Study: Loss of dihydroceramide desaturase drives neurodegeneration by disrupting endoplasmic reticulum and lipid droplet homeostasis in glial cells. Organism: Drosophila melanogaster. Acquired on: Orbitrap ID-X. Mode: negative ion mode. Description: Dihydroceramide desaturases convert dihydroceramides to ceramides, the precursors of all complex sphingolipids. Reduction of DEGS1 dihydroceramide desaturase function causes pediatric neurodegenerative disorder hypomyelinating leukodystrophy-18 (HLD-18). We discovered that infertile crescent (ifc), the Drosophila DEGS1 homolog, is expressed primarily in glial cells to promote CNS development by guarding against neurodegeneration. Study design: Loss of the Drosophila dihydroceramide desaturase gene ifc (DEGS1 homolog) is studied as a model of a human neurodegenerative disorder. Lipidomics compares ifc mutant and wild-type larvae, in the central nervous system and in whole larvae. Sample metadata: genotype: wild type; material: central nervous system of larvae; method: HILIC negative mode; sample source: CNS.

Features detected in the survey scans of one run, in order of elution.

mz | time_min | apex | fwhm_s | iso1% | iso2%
137.940 | 8.06 | 1.8e3 | 10 | - | -
113.024 | 8.06 | 1.7e3 | 40 | - | -
505.991 | 8.09 | 1.7e4 | 11 | 16 | -
226.942 | 8.09 | 7.2e3 | 12 | - | -
370.978 | 8.09 | 6.8e3 | 12 | - | -
105.046 | 8.09 | 2.6e3 | 12 | - | -
103.015 | 8.09 | 2.5e3 | 17 | - | -
105.019 | 8.09 | 2.2e3 | 8 | - | -
146.036 | 8.09 | 1.9e3 | 10 | - | -
160.025 | 8.12 | 5.0e3 | 8 | - | -
137.035 | 8.12 | 4.8e3 | 27 | - | -
426.022 | 8.12 | 3.9e3 | 13 | - | -
155.046 | 8.12 | 3.3e3 | 13 | - | -
275.053 | 8.12 | 2.7e3 | 12 | - | -
139.051 | 8.12 | 2.6e3 | 19 | - | -
127.015 | 8.12 | 2.2e3 | 25 | - | -
122.025 | 8.12 | 1.9e3 | 19 | - | -
282.963 | 8.12 | 1.8e3 | 19 | - | -
100.004 | 8.12 | 1.7e3 | 29 | - | -
206.968 | 8.15 | 7.0e3 | 15 | - | -
260.126 | 8.15 | 5.3e3 | 10 | - | -
242.115 | 8.15 | 4.3e3 | 10 | - | -
402.011 | 8.15 | 3.8e3 | 10 | - | -
172.958 | 8.15 | 3.6e3 | 12 | - | -
115.051 | 8.15 | 2.7e3 | 23 | - | -
153.030 | 8.15 | 2.7e3 | 13 | - | -
112.004 | 8.15 | 2.7e3 | 21 | - | -
143.108 | 8.15 | 2.3e3 | 23 | - | -
115.040 | 8.15 | 2.2e3 | 13 | - | -
146.045 | 8.15 | 1.7e3 | 8 | - | -
125.900 | 8.19 | 5.2e3 | 82 | - | -
160.025 | 8.19 | 4.4e3 | 8 | - | -
125.035 | 8.19 | 4.1e3 | 13 | - | -
116.934 | 8.19 | 3.6e3 | 25 | - | -
169.098 | 8.19 | 2.4e3 | 17 | - | -
148.061 | 8.19 | 1.8e3 | 29 | - | -
148.040 | 8.22 | 1.1e4 | 325 | - | -
154.947 | 8.22 | 5.2e3 | 13 | - | -
109.041 | 8.22 | 4.8e3 | 54 | - | -
142.051 | 8.22 | 4.8e3 | 13 | - | -
173.494 | 8.22 | 4.7e3 | 88 | - | -
136.051 | 8.22 | 4.3e3 | 23 | - | -
148.051 | 8.22 | 4.0e3 | 33 | - | -
107.934 | 8.22 | 3.8e3 | 19 | - | -
155.046 | 8.22 | 3.7e3 | 13 | - | -
154.026 | 8.22 | 3.7e3 | 21 | - | -
120.057 | 8.22 | 3.6e3 | 27 | - | -
171.103 | 8.22 | 3.4e3 | 50 | - | -
174.947 | 8.22 | 2.9e3 | 46 | - | -
217.021 | 8.22 | 2.6e3 | 13 | - | -
304.945 | 8.22 | 2.5e3 | 17 | - | -
228.950 | 8.22 | 2.4e3 | 21 | - | -
165.030 | 8.22 | 2.3e3 | 59 | - | -
154.062 | 8.22 | 2.2e3 | 34 | - | -
277.129 | 8.22 | 2.1e3 | 77 | - | -
131.036 | 8.22 | 2.1e3 | 13 | - | -
146.036 | 8.22 | 2.0e3 | 29 | - | -
85.004 | 8.22 | 2.0e3 | 13 | - | -
104.035 | 8.22 | 1.8e3 | 13 | - | -
135.020 | 8.22 | 1.8e3 | 23 | - | -
144.066 | 8.22 | 1.8e3 | 29 | - | -
74.025 | 8.25 | 2.4e4 | 54 | - | -
157.052 | 8.25 | 1.3e4 | 44 | 11 | -
99.019 | 8.25 | 9.5e3 | 17 | - | -
144.975 | 8.25 | 6.3e3 | 34 | - | -
147.030 | 8.25 | 5.7e3 | 21 | - | -
96.009 | 8.25 | 5.2e3 | 46 | - | -
141.030 | 8.25 | 4.3e3 | 27 | - | -
135.945 | 8.25 | 4.0e3 | 40 | - | -
164.072 | 8.25 | 4.0e3 | 44 | - | -
235.954 | 8.25 | 3.8e3 | 50 | - | -
106.041 | 8.25 | 3.7e3 | 15 | - | -
85.029 | 8.25 | 3.6e3 | 44 | - | -
127.051 | 8.25 | 3.4e3 | 23 | - | -
87.045 | 8.25 | 3.4e3 | 27 | - | -
124.040 | 8.25 | 3.3e3 | 31 | - | -
117.928 | 8.25 | 3.2e3 | 17 | - | -
129.056 | 8.25 | 3.0e3 | 23 | - | -
122.036 | 8.25 | 2.8e3 | 42 | - | -
112.004 | 8.25 | 2.7e3 | 10 | - | -
158.944 | 8.25 | 2.3e3 | 15 | - | -
157.087 | 8.25 | 2.2e3 | 36 | - | -
150.056 | 8.25 | 2.2e3 | 42 | - | -
107.050 | 8.25 | 2.1e3 | 23 | - | -
135.056 | 8.25 | 2.1e3 | 67 | - | -
74.993 | 8.25 | 1.9e3 | 44 | - | -
180.952 | 8.25 | 1.9e3 | 15 | - | -
115.076 | 8.25 | 1.9e3 | 25 | - | -
122.967 | 8.25 | 1.8e3 | 10 | - | -
156.946 | 8.28 | 1.1e4 | 33 | - | -
78.958 | 8.28 | 6.0e3 | 27 | - | -
123.056 | 8.28 | 2.5e3 | 17 | - | -
239.140 | 8.28 | 2.1e3 | 61 | - | -
94.993 | 8.28 | 2.0e3 | 44 | - | -
78.959 | 8.31 | 2.3e4 | 44 | - | -
97.040 | 8.31 | 6.5e3 | 27 | - | -
166.972 | 8.31 | 5.1e3 | 8 | - | -
166.957 | 8.31 | 3.6e3 | 17 | - | -
120.056 | 8.31 | 3.4e3 | 8 | - | -
144.057 | 8.31 | 3.3e3 | 29 | - | -
151.051 | 8.31 | 2.1e3 | 27 | - | -
116.927 | 8.35 | 6.9e3 | 23 | - | -
157.123 | 8.35 | 5.0e3 | 27 | - | -
86.025 | 8.35 | 2.9e3 | 8 | - | -
103.015 | 8.35 | 2.7e3 | 19 | - | -
169.098 | 8.35 | 2.5e3 | 11 | - | -
146.025 | 8.35 | 2.1e3 | 34 | - | -
110.036 | 8.35 | 2.1e3 | 44 | - | -
160.015 | 8.35 | 1.8e3 | 29 | - | -
194.906 | 8.38 | 2.2e4 | 27 | - | -
132.020 | 8.38 | 5.3e3 | 36 | - | -
171.067 | 8.38 | 4.5e3 | 167 | - | -
93.019 | 8.38 | 4.5e3 | 40 | - | -
133.041 | 8.38 | 4.5e3 | 40 | - | -
162.031 | 8.38 | 4.5e3 | 27 | - | -
143.915 | 8.38 | 3.5e3 | 19 | - | -
139.051 | 8.38 | 3.3e3 | 31 | - | -
127.051 | 8.38 | 3.1e3 | 11 | - | -
195.906 | 8.38 | 2.9e3 | 31 | - | -
380.016 | 8.38 | 2.3e3 | 8 | - | -
272.883 | 8.38 | 2.3e3 | 19 | - | -
114.934 | 8.38 | 2.0e3 | 25 | - | -
129.030 | 8.38 | 1.9e3 | 31 | - | -
113.035 | 8.41 | 1.9e4 | 31 | 6 | -
99.019 | 8.41 | 9.2e3 | 8 | - | -
162.982 | 8.41 | 3.3e3 | 21 | - | -
156.057 | 8.41 | 2.1e3 | 80 | - | -
136.077 | 8.41 | 1.8e3 | 67 | - | -
74.024 | 8.44 | 7.2e3 | 88 | - | -
110.025 | 8.44 | 3.4e3 | 29 | - | -
143.071 | 8.44 | 2.0e3 | 38 | - | -
135.020 | 8.44 | 2.0e3 | 17 | - | -
85.004 | 8.44 | 1.8e3 | 25 | - | -
191.020 | 8.47 | 2.4e4 | 8 | - | -
134.047 | 8.47 | 1.2e4 | 107 | - | -
154.947 | 8.47 | 5.6e3 | 23 | - | -
172.958 | 8.47 | 5.3e3 | 29 | - | -
76.970 | 8.47 | 5.1e3 | 44 | - | -
109.041 | 8.47 | 4.3e3 | 13 | - | -
120.057 | 8.47 | 3.5e3 | 13 | - | -
94.030 | 8.47 | 3.3e3 | 31 | - | -
158.944 | 8.47 | 2.7e3 | 29 | - | -
269.249 | 8.47 | 2.2e3 | 69 | - | -
180.952 | 8.47 | 1.8e3 | 29 | - | -
190.073 | 8.47 | 1.8e3 | 44 | - | -
114.020 | 8.51 | 9.5e3 | 294 | - | -
155.046 | 8.51 | 3.5e3 | 10 | - | -
175.025 | 8.51 | 3.2e3 | 13 | - | -
132.057 | 8.51 | 2.9e3 | 50 | - | -
130.931 | 8.51 | 2.8e3 | 34 | - | -
73.029 | 8.51 | 2.4e3 | 25 | - | -
118.951 | 8.51 | 2.3e3 | 42 | - | -
149.035 | 8.51 | 2.0e3 | 21 | - | -
95.025 | 8.54 | 8.0e3 | 309 | - | -
166.957 | 8.54 | 5.2e3 | 25 | - | -
107.934 | 8.54 | 3.7e3 | 19 | - | -
189.040 | 8.54 | 3.2e3 | 11 | - | -
81.046 | 8.54 | 3.0e3 | 15 | - | -
604.070 | 8.54 | 2.5e3 | 8 | - | -
744.085 | 8.54 | 2.3e3 | 8 | - | -
176.046 | 8.54 | 2.2e3 | 21 | - | -
224.916 | 8.54 | 2.1e3 | 33 | - | -
127.015 | 8.54 | 1.9e3 | 15 | - | -
242.873 | 8.54 | 1.7e3 | 21 | - | -
236.871 | 8.54 | 1.7e3 | 17 | - | -
88.040 | 8.57 | 1.0e4 | 10 | - | -
136.051 | 8.57 | 5.5e3 | 15 | - | -
130.051 | 8.57 | 4.8e3 | 34 | - | -
162.893 | 8.57 | 4.5e3 | 10 | - | -
112.040 | 8.57 | 3.4e3 | 13 | - | -
111.056 | 8.57 | 3.3e3 | 21 | - | -
237.871 | 8.57 | 2.8e3 | 23 | - | -
94.993 | 8.57 | 2.3e3 | 8 | - | -
143.108 | 8.57 | 2.1e3 | 25 | - | -
87.003 | 8.57 | 2.0e3 | 34 | - | -
162.067 | 8.57 | 1.8e3 | 67 | - | -
91.030 | 8.60 | 2.4e4 | 15 | - | -
113.035 | 8.60 | 1.7e4 | 11 | - | -
103.040 | 8.60 | 7.2e3 | 207 | - | -
117.019 | 8.60 | 5.6e3 | 121 | - | -
88.004 | 8.60 | 5.5e3 | 217 | - | -
98.024 | 8.60 | 5.4e3 | 63 | - | -
442.018 | 8.60 | 5.3e3 | 11 | - | -
102.020 | 8.60 | 5.3e3 | 305 | - | -
106.041 | 8.60 | 4.9e3 | 55 | - | -
240.871 | 8.60 | 4.2e3 | 19 | - | -
238.870 | 8.60 | 3.9e3 | 13 | - | -
237.125 | 8.60 | 3.6e3 | 151 | - | -
94.030 | 8.60 | 3.4e3 | 23 | - | -
148.051 | 8.60 | 3.4e3 | 10 | - | -
98.967 | 8.60 | 3.0e3 | 55 | - | -
160.893 | 8.60 | 2.9e3 | 15 | - | -
108.020 | 8.60 | 2.8e3 | 31 | - | -
103.015 | 8.60 | 2.8e3 | 13 | - | -
159.894 | 8.60 | 2.7e3 | 17 | - | -
156.895 | 8.60 | 2.5e3 | 27 | - | -
234.872 | 8.60 | 2.3e3 | 19 | - | -
107.050 | 8.60 | 2.2e3 | 11 | - | -
157.087 | 8.60 | 2.0e3 | 15 | - | -
74.991 | 8.60 | 2.0e3 | 69 | - | -
